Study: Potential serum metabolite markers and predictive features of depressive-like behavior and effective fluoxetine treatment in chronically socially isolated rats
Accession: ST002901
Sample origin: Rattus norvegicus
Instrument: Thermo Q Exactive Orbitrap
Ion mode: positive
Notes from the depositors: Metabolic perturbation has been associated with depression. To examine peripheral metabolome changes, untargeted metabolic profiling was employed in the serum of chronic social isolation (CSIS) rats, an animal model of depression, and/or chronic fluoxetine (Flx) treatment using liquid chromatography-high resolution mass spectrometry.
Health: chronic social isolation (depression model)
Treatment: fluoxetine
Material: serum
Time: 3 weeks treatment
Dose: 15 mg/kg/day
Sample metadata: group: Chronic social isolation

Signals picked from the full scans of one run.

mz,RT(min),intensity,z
152.0257,16.48,4.6e4,-
175.1353,16.53,1.4e5,-
545.3223,16.53,9.2e4,-
180.0734,16.53,8.7e4,-
156.1380,16.53,4.9e4,-
140.0814,16.53,3.6e4,-
204.1338,16.59,6.8e5,-
252.1335,16.59,2.4e5,-
173.1026,16.59,4.9e4,-
633.3158,16.59,4.6e4,-
582.2911,16.59,3.1e4,-
376.3196,16.59,2.6e4,-
126.1023,16.64,1.1e6,-
90.0548,16.64,1.1e6,-
64.0158,16.64,1.0e6,-
153.0655,16.64,1.0e6,-
61.0398,16.64,1.0e6,-
123.0550,16.64,5.8e5,-
171.0896,16.64,5.3e5,-
109.0758,16.64,4.6e5,-
124.0866,16.64,3.1e5,-
125.0707,16.64,3.0e5,-
60.0558,16.64,3.0e5,-
60.0446,16.64,2.7e5,-
226.1157,16.64,1.4e5,-
96.0678,16.64,1.3e5,-
256.2992,16.64,1.2e5,-
274.1866,16.64,1.2e5,-
97.0758,16.64,1.1e5,-
128.1067,16.64,1.1e5,-
238.1110,16.64,8.9e4,-
146.1172,16.64,3.9e4,-
112.0391,16.64,3.5e4,-
83.0451,16.64,2.6e4,-
88.0755,16.70,9.9e5,-
181.9880,16.70,5.3e4,-
302.1337,16.75,1.4e6,1
221.1490,16.75,1.2e6,-
209.1279,16.75,6.8e5,-
337.1705,16.75,4.0e5,1
72.0807,16.75,3.7e5,-
242.6412,16.75,2.8e5,-
138.0911,16.75,6.4e4,-
178.0583,16.75,6.3e4,-
83.0695,16.75,4.9e4,-
179.1280,16.81,8.0e5,2
357.2484,16.81,4.3e5,1
67.0417,16.81,2.1e5,-
249.0949,16.81,1.0e5,-
279.1541,16.81,1.0e5,-
91.0946,16.81,4.0e4,-
92.1100,16.81,2.7e4,-
293.2173,16.86,1.5e6,1
132.1016,16.86,1.2e6,-
112.0754,16.86,8.9e5,-
227.1131,16.86,8.7e5,-
131.0829,16.86,5.9e5,-
154.1231,16.86,5.5e5,-
101.1071,16.86,4.4e5,-
347.1365,16.86,4.3e5,1
247.0367,16.86,2.9e5,-
399.1431,16.86,2.5e5,1
136.0996,16.86,2.4e5,-
111.0914,16.86,2.3e5,-
369.2484,16.86,2.3e5,1
154.1296,16.86,1.8e5,-
524.3699,16.86,1.4e5,1
272.1705,16.86,1.4e5,-
106.0648,16.86,9.8e4,-
113.0594,16.86,9.6e4,-
315.1866,16.86,9.0e4,-
215.0871,16.86,8.6e4,-
242.0578,16.86,7.9e4,-
85.0774,16.86,7.4e4,-
493.2409,16.86,6.9e4,-
301.2314,16.86,6.8e4,-
159.1122,16.86,5.8e4,-
167.0449,16.86,5.7e4,-
497.3418,16.86,4.5e4,-
128.0619,16.86,4.4e4,-
82.0650,16.86,4.0e4,-
783.5699,16.86,2.8e4,-
191.0762,16.92,1.3e6,1
130.0911,16.92,1.0e6,-
169.0943,16.92,8.6e5,-
102.0911,16.92,4.1e5,-
90.0943,16.92,4.1e5,-
147.1220,16.92,3.0e5,-
359.1629,16.92,2.8e5,-
147.0652,16.92,1.8e5,-
137.1159,16.92,1.4e5,-
85.0656,16.92,1.2e5,-
67.0542,16.92,1.0e5,-
74.0233,16.92,9.7e4,-
527.2499,16.92,8.8e4,-
136.0755,16.92,7.2e4,-
147.0852,16.92,5.8e4,-
171.1124,16.92,5.7e4,-
249.1438,16.92,5.5e4,-
106.0524,16.92,5.0e4,-
537.2048,16.92,5.0e4,-
119.0601,16.92,3.3e4,-
90.0548,16.97,1.2e6,-
309.1646,16.97,6.2e5,1
315.1991,16.97,1.9e5,-
83.0519,16.97,9.9e4,-
337.1808,16.97,6.3e4,-
291.1541,16.97,6.2e4,-
83.0399,16.97,5.7e4,-
255.1332,16.97,4.6e4,-
138.0543,16.97,4.0e4,-
128.9505,16.97,3.1e4,-
83.0443,16.97,2.6e4,-
130.1047,17.03,8.5e4,-
351.2114,17.03,8.0e4,-
173.1283,17.03,4.0e4,-
301.1361,17.03,2.5e4,-
205.1542,17.08,5.9e5,-
123.5940,17.08,3.0e5,-
60.0558,17.08,2.9e5,-
268.1624,17.08,7.8e4,-
229.1542,17.08,6.0e4,-
117.1020,17.08,4.6e4,-
74.0963,17.14,1.8e6,-
72.0807,17.14,3.7e5,-
121.0682,17.14,2.0e5,-
263.1107,17.14,1.7e5,-
260.1961,17.14,9.2e4,-
187.1438,17.14,8.6e4,-
70.0651,17.19,1.6e6,1
61.0398,17.19,1.1e6,-
74.0599,17.19,7.0e5,-
204.1338,17.19,3.0e5,-
133.0908,17.19,1.9e5,-
188.1150,17.19,1.1e5,-
279.2018,17.19,5.7e4,-
123.0912,17.19,4.5e4,-
117.0662,17.19,4.5e4,-
633.3149,17.19,3.2e4,-
189.1344,17.19,3.0e4,-
148.0752,17.19,2.1e4,-
90.0548,17.25,1.2e6,-
102.0547,17.25,9.4e5,1
128.0703,17.25,9.2e5,1
265.1861,17.25,9.1e5,-
144.9818,17.25,7.0e5,-
177.0606,17.25,5.9e5,1
144.1380,17.25,5.9e5,-
130.1588,17.25,5.4e5,1
155.0787,17.25,4.4e5,-
189.1665,17.25,3.9e5,-
134.0939,17.25,3.1e5,-
76.0392,17.25,3.0e5,-
189.1488,17.25,2.8e5,-
189.1709,17.25,2.2e5,-
319.1052,17.25,1.3e5,-
155.1176,17.25,9.1e4,-
238.1114,17.25,8.5e4,-
222.0852,17.25,6.4e4,-
152.0257,17.25,5.2e4,-
341.0873,17.25,5.1e4,-
143.0812,17.25,4.5e4,-
163.1154,17.25,3.9e4,-
167.0893,17.25,3.8e4,-
137.1070,17.25,3.7e4,-
151.0861,17.25,3.6e4,-
223.1062,17.25,3.3e4,-
149.0707,17.25,3.2e4,-
154.0495,17.25,3.2e4,-
156.1016,17.25,3.1e4,-
68.0495,17.25,2.9e4,-
140.0815,17.25,2.9e4,-
202.1223,17.25,2.6e4,-
124.0823,17.25,2.6e4,-
201.1227,17.25,2.3e4,-
160.0755,17.25,2.2e4,-
84.0572,17.30,5.8e5,1
190.1565,17.30,5.8e5,-
233.0212,17.30,1.7e5,-
331.1318,17.30,9.5e4,-
309.1501,17.30,8.5e4,-
128.1431,17.30,7.3e4,-
211.1410,17.30,6.5e4,-
83.0402,17.30,6.3e4,-
178.1222,17.30,5.6e4,-
729.8502,17.30,5.1e4,-
133.0315,17.30,3.6e4,-
196.1257,17.30,3.3e4,-
135.0873,17.30,3.0e4,-
142.1166,17.30,2.4e4,-
121.0646,17.30,2.4e4,-
138.0660,17.30,2.1e4,-
139.1227,17.36,2.2e4,-
153.1132,17.41,1.2e5,-
244.1286,17.41,8.2e4,-
101.1072,17.41,2.3e4,-
112.0993,17.47,3.3e4,-
213.0977,17.52,4.0e4,-
195.1601,17.58,9.0e4,-
197.1005,17.58,2.1e4,-
232.1175,17.58,2.1e4,-
132.1017,17.63,1.2e6,-
90.0548,17.63,1.1e6,-
60.0558,17.63,3.4e5,-
120.0653,17.63,3.3e5,-
191.0763,17.63,1.1e5,-
260.1708,17.63,4.6e4,-
156.1381,17.63,4.5e4,-
127.0863,17.63,3.2e4,-
158.0809,17.63,2.7e4,-
145.1050,17.63,2.1e4,-
89.0595,17.63,2.1e4,-
88.0755,17.69,1.1e6,1
128.0704,17.69,9.5e5,-
74.0600,17.69,7.6e5,-
144.9819,17.69,7.3e5,-
130.1588,17.69,6.2e5,-
146.0809,17.69,4.2e5,-
141.1132,17.69,3.3e5,-
101.0789,17.69,3.3e5,-
114.0548,17.69,1.5e5,-
239.0966,17.69,5.9e4,-
246.1329,17.69,5.0e4,-
157.0969,17.69,3.9e4,-
144.0805,17.69,3.5e4,-
226.1643,17.69,3.3e4,-
166.0972,17.69,2.4e4,-
113.0595,17.69,2.4e4,-
114.0660,17.74,8.5e5,-
129.1384,17.74,5.6e5,-
163.1073,17.74,5.3e5,-
173.0781,17.74,3.2e5,1
170.1648,17.74,2.2e5,-
145.0969,17.74,5.8e4,-
222.1485,17.74,3.2e4,-
87.0997,17.74,2.5e4,-
168.1016,17.74,2.2e4,-
380.2548,17.74,2.2e4,-
153.0325,17.79,2.8e4,-
101.0726,17.79,2.7e4,-
75.0570,17.85,2.4e4,-
152.0358,17.85,2.1e4,-
151.6253,17.90,5.7e5,-
246.1556,17.90,4.8e4,-
302.2429,17.90,3.2e4,-
189.1343,17.96,2.5e5,-
295.1493,17.96,2.1e5,1
317.1310,17.96,4.6e4,-
154.0859,17.96,3.4e4,-
254.0935,18.01,2.9e4,-
127.1228,18.07,2.8e4,-
376.3198,18.07,2.1e4,-
146.1590,18.07,2.0e4,-
331.1467,18.12,8.5e5,1
291.1543,18.12,5.7e5,1
232.1400,18.12,4.1e5,-
317.1791,18.12,1.2e5,-
273.1436,18.12,9.6e4,-
276.1658,18.12,8.7e4,-
761.9327,18.12,5.1e4,2
139.0976,18.18,7.1e5,1
112.1119,18.18,2.1e5,1
353.1286,18.18,2.0e5,-
233.0870,18.18,3.1e4,-
238.0817,18.18,3.0e4,-
133.0633,18.18,2.0e4,-
122.0711,18.23,6.1e4,-
90.0548,18.34,1.0e6,-
130.1588,18.34,5.9e5,-
70.0651,18.34,2.0e5,-
83.0518,18.34,7.5e4,-
294.9382,18.34,2.1e4,-
202.1070,18.34,2.1e4,-
146.0809,18.40,2.6e5,-
325.1595,18.40,5.9e4,-
130.1418,18.40,4.6e4,-
168.0652,18.40,3.5e4,-
248.1598,18.45,7.4e4,-
202.1911,18.45,5.0e4,-
206.1516,18.51,4.7e5,2
161.1281,18.51,9.2e4,-
204.1339,18.51,4.6e4,-
123.0912,18.51,4.5e4,-
216.9223,18.51,3.8e4,-
155.0812,18.51,3.0e4,-
124.0824,18.51,2.2e4,-
145.1051,18.51,2.0e4,-
104.1068,18.56,1.7e6,-
132.1017,18.56,1.3e6,-
88.0755,18.56,1.2e6,-
90.0548,18.56,1.1e6,-
61.0286,18.56,1.9e5,-
141.0656,18.56,3.0e4,-
84.0806,18.62,1.0e6,-
262.1504,18.62,7.5e4,-
152.0703,18.62,6.9e4,-
148.0965,18.62,3.9e4,-
128.0815,18.62,3.5e4,-
77.0911,18.62,2.6e4,-
176.1132,18.62,2.4e4,-
156.1493,18.67,1.5e5,-
117.1384,18.73,1.1e6,1
130.1337,18.73,2.4e5,-
113.1071,18.73,6.2e4,-
172.1441,18.73,3.4e4,-
122.0598,18.73,2.4e4,-
111.0439,18.73,2.2e4,-
126.1024,18.78,7.9e5,1
109.0759,18.78,2.2e5,-
173.1156,18.78,3.0e4,-
83.0811,18.84,3.2e4,-
209.9457,18.89,3.4e4,-
132.1017,18.95,1.1e6,-
90.0548,18.95,1.1e6,-
144.9819,18.95,6.5e5,-
86.0598,18.95,2.1e5,-
88.1119,18.95,1.7e5,-
150.0911,18.95,2.6e4,-
80.0368,18.95,2.0e4,-
114.0660,19.00,8.0e5,-
70.0651,19.00,1.8e5,-
150.0581,19.00,1.1e5,-
110.0599,19.00,1.1e5,-
226.9509,19.00,8.9e4,-
89.0708,19.00,6.8e4,-
252.1256,19.00,6.0e4,-
143.1540,19.00,3.8e4,-
160.0754,19.00,2.0e4,-
238.0889,19.06,9.0e4,-
137.0707,19.06,3.3e4,-
126.1275,19.06,3.1e4,-
136.0479,19.06,2.7e4,-
164.9202,19.06,2.6e4,-
134.0810,19.06,2.3e4,-
874.6970,19.11,5.5e5,1
874.4467,19.11,5.3e5,2
874.1954,19.11,2.9e5,1
317.2175,19.11,8.4e4,-
879.6903,19.11,5.9e4,2
123.0913,19.11,3.6e4,-
169.0420,19.11,2.6e4,-
132.9870,19.11,2.3e4,-
168.1016,19.11,2.3e4,-
188.1754,19.17,6.4e5,1
879.9423,19.17,8.7e4,2
161.1645,19.17,6.6e4,-
81.0472,19.17,2.9e4,-
71.0127,19.22,2.0e4,-
135.0026,19.33,1.4e5,-
83.0515,19.33,7.3e4,-
95.0602,19.39,1.5e6,-
107.9666,19.39,5.5e4,-
249.1049,19.39,4.2e4,-
270.9769,19.39,3.6e4,-
238.0824,19.39,3.6e4,-
105.0697,19.39,2.7e4,-
82.9448,19.39,2.7e4,-
192.1016,19.39,2.5e4,-
178.0859,19.39,2.4e4,-
304.1744,19.39,2.0e4,-
88.0755,19.45,1.3e6,-
90.0548,19.45,9.2e5,-
114.0660,19.45,8.2e5,-
125.0150,19.45,6.6e5,1
130.1588,19.45,6.6e5,-
141.1132,19.45,3.1e5,-
225.0865,19.45,2.3e5,-
118.0648,19.45,7.4e4,-
124.0585,19.45,5.8e4,-
172.1521,19.45,5.0e4,-
180.0652,19.45,4.5e4,-
140.1067,19.45,2.6e4,-
257.3027,19.45,2.3e4,-
187.1261,19.45,2.0e4,-
98.0962,19.45,2.0e4,-
190.0706,19.45,2.0e4,-
252.1257,19.50,4.3e4,-
256.1749,19.50,3.0e4,-
218.1858,19.50,2.3e4,-
195.9932,19.56,2.8e4,-
213.1593,19.56,2.7e4,-
134.0632,19.56,2.1e4,-
149.0230,19.56,2.0e4,-
174.1121,19.61,2.6e4,-
61.0398,19.67,1.1e6,-
130.1588,19.67,6.6e5,-
84.0572,19.67,4.0e5,-
60.0446,19.67,2.4e5,-
61.0286,19.67,2.0e5,-
70.0651,19.67,1.9e5,-
144.1017,19.67,1.8e5,-
208.0600,19.67,9.7e4,-
97.0395,19.67,8.2e4,-
112.0818,19.67,6.3e4,-
199.1801,19.67,6.2e4,-
391.2833,19.67,6.0e4,-
209.1379,19.67,4.5e4,-
161.1280,19.67,3.7e4,-
68.0495,19.67,3.4e4,-
123.0912,19.67,3.1e4,-
